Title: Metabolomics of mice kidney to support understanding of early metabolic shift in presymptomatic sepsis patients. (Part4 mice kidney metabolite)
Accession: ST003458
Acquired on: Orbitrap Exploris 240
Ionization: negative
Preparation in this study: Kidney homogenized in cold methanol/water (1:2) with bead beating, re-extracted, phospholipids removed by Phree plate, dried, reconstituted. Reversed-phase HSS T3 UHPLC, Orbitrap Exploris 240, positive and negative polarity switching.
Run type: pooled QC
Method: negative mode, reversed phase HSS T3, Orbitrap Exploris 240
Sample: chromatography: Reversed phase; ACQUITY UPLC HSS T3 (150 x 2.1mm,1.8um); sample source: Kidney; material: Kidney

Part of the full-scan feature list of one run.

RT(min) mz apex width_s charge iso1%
6.65 421.209 1.2e5 3 - -
6.65 802.432 7.9e4 3 - -
6.65 522.255 6.6e4 3 - -
6.65 255.089 5.9e4 3 - -
6.67 328.224 3.0e5 3 - -
6.67 314.209 3.0e5 5 1 15
6.67 404.193 2.6e5 3 - -
6.67 360.214 2.4e5 5 1 19
6.67 350.185 2.2e5 3 - -
6.67 357.178 2.2e5 3 - -
6.67 430.181 2.0e5 3 - -
6.67 494.223 1.6e5 3 - -
6.67 428.201 1.6e5 3 - -
6.67 545.276 1.4e5 3 - -
6.67 598.271 1.3e5 3 - -
6.67 905.881 1.1e5 3 - -
6.67 435.225 1.1e5 3 - -
6.67 484.278 7.4e4 3 - -
6.67 352.182 6.1e4 6 - -
6.67 464.230 6.1e4 3 - -
6.67 488.273 5.9e4 3 - -
6.68 904.959 2.8e5 3 2 88
6.68 344.183 2.8e5 3 - -
6.68 456.283 2.7e5 3 - -
6.68 241.119 1.8e5 3 - -
6.68 445.231 1.2e5 3 - -
6.68 560.367 1.0e5 2 - -
6.68 443.251 8.6e4 3 - -
6.68 320.162 8.2e4 3 - -
6.68 260.151 7.7e4 3 - -
6.68 523.262 7.0e4 3 - -
6.68 769.890 6.1e4 5 - -
6.68 391.198 6.0e4 3 - -
6.68 442.267 5.9e4 6 - -
6.69 311.159 4.0e5 3 - -
6.69 576.239 3.6e5 2 - -
6.69 638.280 3.1e5 3 2 57
6.69 784.441 2.7e5 2 - -
6.69 558.387 2.6e5 3 1 34
6.69 588.398 2.5e5 3 - -
6.69 333.068 2.1e5 3 - -
6.69 380.062 1.8e5 3 - -
6.69 615.409 1.8e5 3 - -
6.69 379.146 1.8e5 3 - -
6.69 384.099 1.5e5 3 - -
6.69 411.084 1.4e5 3 - -
6.69 279.148 1.4e5 3 - -
6.69 578.235 1.3e5 2 - -
6.69 368.036 1.3e5 3 - -
6.69 345.096 1.2e5 3 - -
6.69 386.099 1.2e5 3 - -
6.69 529.300 1.2e5 3 - -
6.69 328.149 1.1e5 3 - -
6.69 369.044 1.0e5 3 - -
6.69 754.375 9.6e4 3 - -
6.69 371.041 8.2e4 3 - -
6.69 359.140 8.0e4 3 - -
6.69 503.309 6.4e4 4 - -
6.69 571.310 6.1e4 3 - -
6.70 170.082 4.3e5 3 - -
6.70 343.096 4.0e5 3 - -
6.70 261.124 3.5e5 3 1 14
6.70 358.198 3.1e5 3 - -
6.70 409.091 1.8e5 3 - -
6.70 570.221 1.8e5 3 - -
6.70 373.115 1.6e5 2 - -
6.70 458.262 1.3e5 5 - -
6.70 709.911 1.3e5 3 2 112
6.70 563.234 1.1e5 3 - -
6.70 419.121 9.9e4 3 - -
6.70 572.256 9.5e4 3 - -
6.70 414.167 9.3e4 3 - -
6.70 521.185 6.8e4 4 - -
6.70 394.199 6.4e4 3 - -
6.70 329.089 6.2e4 3 - -
6.71 444.197 4.4e5 3 1 19
6.71 364.188 2.9e5 5 - -
6.71 503.180 2.3e5 3 - -
6.71 481.244 2.0e5 3 - -
6.71 487.109 2.0e5 3 - -
6.71 425.163 1.8e5 3 - -
6.71 559.260 1.7e5 3 - -
6.71 791.906 1.5e5 2 2 82
6.71 366.180 1.4e5 2 - -
6.71 334.123 1.3e5 3 - -
6.71 452.183 1.2e5 2 - -
6.71 283.083 1.1e5 3 - -
6.71 445.267 1.1e5 3 - -
6.71 517.325 9.3e4 3 - -
6.71 627.296 9.0e4 3 - -
6.71 436.111 8.6e4 3 - -
6.71 435.192 8.0e4 3 - -
6.71 389.186 7.8e4 3 - -
6.72 428.252 2.0e5 3 - -
6.72 521.335 1.7e5 3 1 34
6.72 202.108 1.1e5 3 - -
6.72 542.243 9.3e4 3 - -
6.72 321.156 6.9e4 5 - -
6.73 404.192 3.6e5 3 - -
6.73 676.295 2.5e5 3 - -
